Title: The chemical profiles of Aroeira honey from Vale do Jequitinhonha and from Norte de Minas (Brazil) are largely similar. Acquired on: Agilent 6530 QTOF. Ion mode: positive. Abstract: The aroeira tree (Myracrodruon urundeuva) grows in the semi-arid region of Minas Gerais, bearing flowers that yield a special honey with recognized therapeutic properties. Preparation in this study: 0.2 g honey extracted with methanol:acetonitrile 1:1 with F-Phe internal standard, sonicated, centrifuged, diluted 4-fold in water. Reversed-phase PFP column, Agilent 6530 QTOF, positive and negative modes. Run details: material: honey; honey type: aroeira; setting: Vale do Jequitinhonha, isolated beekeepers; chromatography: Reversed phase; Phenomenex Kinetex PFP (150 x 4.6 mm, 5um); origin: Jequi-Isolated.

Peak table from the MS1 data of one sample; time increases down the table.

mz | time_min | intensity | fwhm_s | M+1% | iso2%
158.060 | 9.51 | 9.5e2 | 12 | - | -
267.120 | 9.51 | 9.5e2 | 5 | - | -
188.072 | 9.52 | 1.9e3 | 5 | - | -
150.116 | 9.52 | 1.1e3 | 3 | - | -
158.156 | 9.52 | 1.0e3 | 5 | - | -
160.076 | 9.52 | 1.0e3 | 8 | - | -
166.960 | 9.52 | 9.9e2 | 13 | - | -
135.117 | 9.52 | 8.9e2 | 6 | - | -
231.082 | 9.52 | 8.3e2 | 11 | - | -
203.081 | 9.52 | 1.2e3 | 4 | - | -
943.983 | 9.52 | 8.9e2 | 5 | - | -
311.134 | 9.52 | 8.5e2 | 9 | - | -
127.074 | 9.53 | 1.3e3 | 9 | - | -
391.283 | 9.53 | 9.5e2 | 9 | - | -
337.092 | 9.54 | 2.2e3 | 4 | - | -
217.105 | 9.54 | 2.0e3 | 4 | - | -
243.115 | 9.54 | 1.2e3 | 6 | - | -
233.134 | 9.54 | 1.2e3 | 11 | - | -
175.920 | 9.55 | 1.0e3 | 17 | - | -
146.097 | 9.55 | 8.7e2 | 10 | - | -
473.193 | 9.56 | 2.8e3 | 8 | 37 | -
120.046 | 9.56 | 1.4e3 | 7 | - | -
265.023 | 9.56 | 1.3e3 | 3 | - | -
172.040 | 9.56 | 1.2e3 | 7 | - | -
162.056 | 9.57 | 1.0e3 | 7 | - | -
137.061 | 9.57 | 8.8e2 | 14 | - | -
116.050 | 9.58 | 1.5e3 | 4 | - | -
313.118 | 9.58 | 1.1e3 | 6 | - | -
218.116 | 9.58 | 9.0e2 | 3 | - | -
102.945 | 9.58 | 8.4e2 | 17 | - | -
303.140 | 9.58 | 1.9e3 | 20 | - | -
234.147 | 9.58 | 1.1e3 | 5 | - | -
223.096 | 9.58 | 8.8e2 | 5 | - | -
118.065 | 9.59 | 1.2e3 | 4 | - | -
279.160 | 9.59 | 1.1e3 | 12 | - | -
141.091 | 9.59 | 1.0e3 | 6 | - | -
122.970 | 9.59 | 8.9e2 | 3 | - | -
325.271 | 9.59 | 8.6e2 | 2 | - | -
147.063 | 9.60 | 1.3e3 | 2 | - | -
393.295 | 9.60 | 1.2e3 | 8 | - | -
382.150 | 9.60 | 1.2e3 | 8 | - | -
371.168 | 9.60 | 9.2e2 | 5 | - | -
319.173 | 9.61 | 2.3e3 | 5 | - | -
260.093 | 9.61 | 1.7e3 | 4 | - | -
195.088 | 9.61 | 1.4e3 | 7 | - | -
394.139 | 9.61 | 1.3e3 | 4 | - | -
186.147 | 9.61 | 9.7e2 | 8 | - | -
310.126 | 9.61 | 9.2e2 | 4 | - | -
143.073 | 9.61 | 8.7e2 | 4 | - | -
123.081 | 9.62 | 2.4e3 | 7 | - | -
261.126 | 9.62 | 1.9e3 | 6 | - | -
173.107 | 9.62 | 1.6e3 | 5 | - | -
209.077 | 9.62 | 1.5e3 | 9 | - | -
216.128 | 9.62 | 1.2e3 | 11 | - | -
207.035 | 9.62 | 1.1e3 | 5 | - | -
179.070 | 9.62 | 9.0e2 | 21 | - | -
393.213 | 9.63 | 1.2e3 | 6 | - | -
363.114 | 9.63 | 1.0e3 | 11 | - | -
170.997 | 9.63 | 9.6e2 | 11 | - | -
138.963 | 9.63 | 8.4e2 | 5 | - | -
347.083 | 9.63 | 2.1e3 | 5 | - | -
214.182 | 9.63 | 1.2e3 | 4 | - | -
217.108 | 9.64 | 9.7e2 | 4 | - | -
116.933 | 9.64 | 9.7e2 | 4 | - | -
164.931 | 9.64 | 9.5e2 | 17 | - | -
311.140 | 9.64 | 9.2e2 | 4 | - | -
153.139 | 9.64 | 8.9e2 | 17 | - | -
166.087 | 9.65 | 1.5e3 | 5 | - | -
129.102 | 9.65 | 1.4e3 | 28 | - | -
126.967 | 9.65 | 1.4e3 | 4 | - | -
141.003 | 9.65 | 1.2e3 | 10 | - | -
214.179 | 9.65 | 1.1e3 | 3 | - | -
194.119 | 9.65 | 1.0e3 | 14 | - | -
313.176 | 9.65 | 9.2e2 | 12 | - | -
276.182 | 9.66 | 1.4e3 | 5 | - | -
261.042 | 9.66 | 9.8e2 | 8 | - | -
122.129 | 9.66 | 9.2e2 | 5 | - | -
334.222 | 9.67 | 2.8e3 | 5 | 32 | -
158.097 | 9.67 | 1.4e3 | 9 | - | -
150.114 | 9.67 | 1.1e3 | 13 | - | -
352.103 | 9.67 | 9.5e2 | 8 | - | -
204.889 | 9.67 | 8.9e2 | 9 | - | -
181.076 | 9.68 | 2.7e3 | 5 | - | -
122.068 | 9.68 | 9.9e2 | 6 | - | -
109.074 | 9.68 | 1.4e3 | 9 | - | -
132.102 | 9.68 | 1.1e3 | 10 | - | -
110.073 | 9.68 | 9.5e2 | 8 | - | -
161.063 | 9.69 | 1.5e3 | 11 | - | -
195.064 | 9.69 | 1.4e3 | 6 | - | -
126.950 | 9.69 | 9.7e2 | 8 | - | -
111.089 | 9.69 | 9.7e2 | 14 | - | -
307.149 | 9.69 | 8.5e2 | 8 | - | -
175.086 | 9.69 | 8.3e2 | 3 | - | -
333.154 | 9.70 | 2.1e3 | 3 | - | -
122.126 | 9.70 | 8.5e2 | 7 | - | -
234.150 | 9.71 | 1.0e3 | 13 | - | -
315.156 | 9.72 | 1.9e3 | 44 | 32 | -
333.150 | 9.73 | 2.2e3 | 3 | - | -
123.044 | 9.73 | 1.4e3 | 5 | - | -
209.117 | 9.73 | 1.3e3 | 10 | - | -
273.185 | 9.73 | 9.3e2 | 8 | - | -
121.098 | 9.73 | 8.5e2 | 5 | - | -
121.030 | 9.74 | 2.8e3 | 55 | - | -
112.956 | 9.74 | 1.7e3 | 27 | - | -
216.981 | 9.74 | 1.2e3 | 17 | - | -
127.076 | 9.74 | 1.1e3 | 6 | - | -
114.066 | 9.74 | 8.8e2 | 16 | - | -
211.133 | 9.74 | 8.2e2 | 6 | - | -
363.197 | 9.74 | 1.0e3 | 4 | - | -
201.123 | 9.75 | 1.3e3 | 31 | - | -
279.156 | 9.75 | 1.1e3 | 3 | - | -
924.015 | 9.76 | 9.3e2 | 48 | - | -
128.109 | 9.76 | 8.9e2 | 5 | - | -
311.111 | 9.76 | 8.6e2 | 6 | - | -
513.159 | 9.77 | 2.9e3 | 4 | - | -
212.118 | 9.77 | 1.2e3 | 3 | - | -
160.078 | 9.77 | 1.2e3 | 6 | - | -
175.921 | 9.77 | 8.6e2 | 13 | - | -
207.035 | 9.78 | 1.4e3 | 7 | - | -
382.145 | 9.78 | 1.2e3 | 12 | - | -
111.010 | 9.78 | 8.4e2 | 6 | - | -
160.075 | 9.79 | 1.0e3 | 4 | - | -
152.982 | 9.79 | 9.6e2 | 15 | - | -
179.073 | 9.79 | 8.2e2 | 15 | - | -
432.282 | 9.79 | 2.1e3 | 4 | - | -
303.146 | 9.79 | 1.5e3 | 5 | - | -
243.115 | 9.79 | 1.4e3 | 4 | - | -
331.127 | 9.79 | 1.0e3 | 7 | - | -
245.096 | 9.79 | 1.0e3 | 4 | - | -
225.109 | 9.79 | 8.6e2 | 5 | - | -
415.255 | 9.80 | 2.0e3 | 4 | - | -
217.107 | 9.80 | 1.2e3 | 5 | - | -
414.269 | 9.80 | 1.1e3 | 9 | - | -
309.162 | 9.81 | 2.3e3 | 4 | - | -
161.060 | 9.81 | 1.5e3 | 8 | - | -
122.131 | 9.81 | 8.7e2 | 4 | - | -
166.959 | 9.81 | 8.6e2 | 12 | - | -
102.945 | 9.81 | 8.4e2 | 10 | - | -
138.967 | 9.82 | 1.2e3 | 10 | - | -
121.101 | 9.82 | 1.1e3 | 12 | - | -
308.115 | 9.82 | 8.6e2 | 6 | - | -
265.025 | 9.82 | 8.5e2 | 17 | - | -
135.081 | 9.82 | 8.5e2 | 16 | - | -
324.135 | 9.83 | 2.4e3 | 4 | - | -
133.066 | 9.83 | 1.0e3 | 4 | - | -
123.118 | 9.83 | 9.6e2 | 6 | - | -
184.113 | 9.83 | 9.1e2 | 9 | - | -
109.066 | 9.84 | 1.0e3 | 7 | - | -
363.116 | 9.84 | 9.4e2 | 7 | - | -
349.185 | 9.84 | 9.3e2 | 9 | - | -
229.101 | 9.84 | 9.2e2 | 4 | - | -
261.042 | 9.84 | 8.8e2 | 5 | - | -
105.034 | 9.85 | 9.6e2 | 18 | - | -
109.073 | 9.85 | 1.2e3 | 5 | - | -
122.055 | 9.85 | 1.0e3 | 6 | - | -
223.064 | 9.85 | 9.8e2 | 13 | - | -
207.031 | 9.85 | 9.6e2 | 8 | - | -
161.065 | 9.86 | 1.7e3 | 4 | - | -
273.123 | 9.86 | 1.3e3 | 6 | - | -
273.180 | 9.86 | 1.2e3 | 8 | - | -
227.119 | 9.86 | 1.2e3 | 5 | - | -
451.217 | 9.87 | 2.0e3 | 4 | - | -
284.112 | 9.87 | 1.4e3 | 24 | - | -
361.118 | 9.87 | 1.3e3 | 6 | - | -
289.160 | 9.87 | 1.1e3 | 12 | - | -
132.103 | 9.87 | 8.8e2 | 7 | - | -
159.081 | 9.87 | 8.3e2 | 5 | - | -
110.071 | 9.88 | 1.4e3 | 16 | - | -
943.985 | 9.88 | 1.1e3 | 9 | - | -
128.107 | 9.88 | 1.1e3 | 12 | - | -
204.981 | 9.88 | 8.9e2 | 15 | - | -
125.061 | 9.88 | 8.9e2 | 11 | - | -
245.090 | 9.88 | 8.8e2 | 4 | - | -
204.139 | 9.88 | 8.7e2 | 4 | - | -
513.158 | 9.89 | 1.7e3 | 4 | - | -
313.178 | 9.89 | 1.0e3 | 8 | - | -
393.210 | 9.89 | 8.9e2 | 13 | - | -
140.955 | 9.89 | 8.7e2 | 8 | - | -
141.959 | 9.90 | 1.6e3 | 20 | - | -
134.895 | 9.90 | 1.4e3 | 6 | - | -
163.117 | 9.90 | 8.8e2 | 6 | - | -
160.114 | 9.90 | 8.3e2 | 10 | - | -
112.954 | 9.90 | 1.5e3 | 3 | - | -
477.821 | 9.90 | 8.4e2 | 14 | - | -
153.054 | 9.90 | 8.3e2 | 4 | - | -
297.097 | 9.91 | 1.1e3 | 2 | - | -
175.062 | 9.91 | 9.3e2 | 5 | - | -
210.110 | 9.91 | 8.6e2 | 3 | - | -
154.975 | 9.91 | 8.3e2 | 13 | - | -
142.123 | 9.92 | 2.2e3 | 7 | - | -
149.095 | 9.92 | 2.1e3 | 7 | - | -
131.086 | 9.92 | 2.0e3 | 5 | - | -
149.057 | 9.92 | 1.6e3 | 3 | - | -
183.102 | 9.92 | 1.4e3 | 3 | - | -
215.125 | 9.92 | 1.4e3 | 4 | - | -
163.113 | 9.92 | 1.1e3 | 4 | - | -
311.141 | 9.92 | 1.0e3 | 4 | - | -
145.101 | 9.92 | 9.0e2 | 6 | - | -
212.082 | 9.92 | 8.5e2 | 4 | - | -
304.176 | 9.93 | 2.9e3 | 4 | - | -
